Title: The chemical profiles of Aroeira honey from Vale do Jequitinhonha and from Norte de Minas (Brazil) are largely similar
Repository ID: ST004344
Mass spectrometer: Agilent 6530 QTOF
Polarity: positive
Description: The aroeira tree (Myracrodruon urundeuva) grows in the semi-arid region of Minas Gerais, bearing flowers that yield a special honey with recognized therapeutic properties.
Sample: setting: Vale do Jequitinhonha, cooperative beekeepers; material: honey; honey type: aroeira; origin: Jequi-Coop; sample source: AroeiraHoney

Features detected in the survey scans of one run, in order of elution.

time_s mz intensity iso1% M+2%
154 1100.339 2.1e3 80 -
154 298.112 2.1e3 - -
154 300.115 1.9e3 - -
154 871.250 1.8e3 - -
154 444.171 1.7e3 - -
154 291.069 1.6e3 - -
154 183.059 1.3e3 - -
154 306.120 1.3e3 - -
154 549.094 1.2e3 - -
154 369.109 1.1e3 - -
154 606.696 1.1e3 - -
154 434.620 1.1e3 - -
154 441.091 1.0e3 - -
155 1019.311 3.2e3 99 -
155 622.168 2.8e3 - -
155 767.228 2.8e3 63 -
155 138.056 2.5e3 - -
155 416.165 2.0e3 - -
155 775.216 1.8e3 59 -
155 142.087 1.8e3 - -
155 124.998 1.6e3 - -
155 420.162 1.6e3 - -
155 867.244 1.4e3 - -
155 125.069 1.3e3 - -
155 1181.869 1.3e3 108 -
155 396.037 1.3e3 - -
155 840.264 1.1e3 - -
155 441.181 1.1e3 - -
155 865.247 3.1e3 84 -
155 126.055 2.3e3 - -
155 687.717 2.3e3 - -
155 184.072 2.0e3 - -
155 613.163 1.9e3 - -
155 1027.302 1.7e3 104 -
155 445.122 1.3e3 - -
155 526.147 1.2e3 - -
156 703.195 4.8e3 68 -
156 691.203 4.5e3 28 -
156 1109.344 4.2e3 96 -
156 1117.331 2.9e3 79 -
156 356.145 2.5e3 - -
156 778.233 1.9e3 - -
156 1014.318 1.8e3 - -
156 946.780 1.5e3 170 -
156 1271.897 1.4e3 135 -
156 1198.357 1.1e3 - -
156 483.188 2.5e3 - -
156 545.133 2.5e3 - -
156 1190.368 2.4e3 84 -
156 259.112 2.2e3 - -
156 376.163 1.4e3 - -
157 1280.402 4.0e3 122 -
157 1288.386 2.6e3 72 -
157 1288.892 2.0e3 94 -
158 184.066 2.6e3 - -
158 778.242 1.8e3 - -
158 279.192 1.5e3 - -
158 439.056 1.4e3 - -
158 270.097 1.1e3 - -
158 1063.263 4.4e3 43 -
158 777.739 4.2e3 - -
158 370.154 2.9e3 - -
158 710.203 2.4e3 42 -
158 548.157 2.1e3 - -
158 449.147 1.6e3 - -
159 901.214 3.0e3 39 -
159 516.663 2.7e3 - -
159 1047.297 2.5e3 - -
159 1089.282 1.7e3 - -
159 1083.269 1.6e3 - -
159 214.038 1.5e3 - -
159 206.048 1.3e3 - -
159 1085.259 1.3e3 - -
159 705.187 2.5e3 - -
159 439.052 1.7e3 - -
159 277.137 1.4e3 - -
160 289.001 2.8e3 - -
160 443.185 1.5e3 - -
160 180.088 1.3e3 - -
160 307.062 1.1e3 - -
160 469.063 1.1e3 - -
160 263.060 4.0e3 - -
160 218.102 3.0e3 - -
160 370.084 3.0e3 28 -
160 161.028 1.9e3 - -
160 358.150 1.7e3 - -
160 172.098 1.6e3 - -
160 316.138 1.5e3 - -
160 230.110 1.3e3 - -
161 291.040 3.3e3 - -
161 739.160 3.2e3 - -
161 498.149 2.6e3 47 -
161 396.187 2.5e3 - -
161 288.109 2.4e3 - -
161 577.109 1.9e3 - -
161 351.123 1.9e3 - -
161 124.078 1.8e3 - -
161 428.120 1.8e3 - -
161 356.144 1.8e3 - -
161 305.137 1.6e3 - -
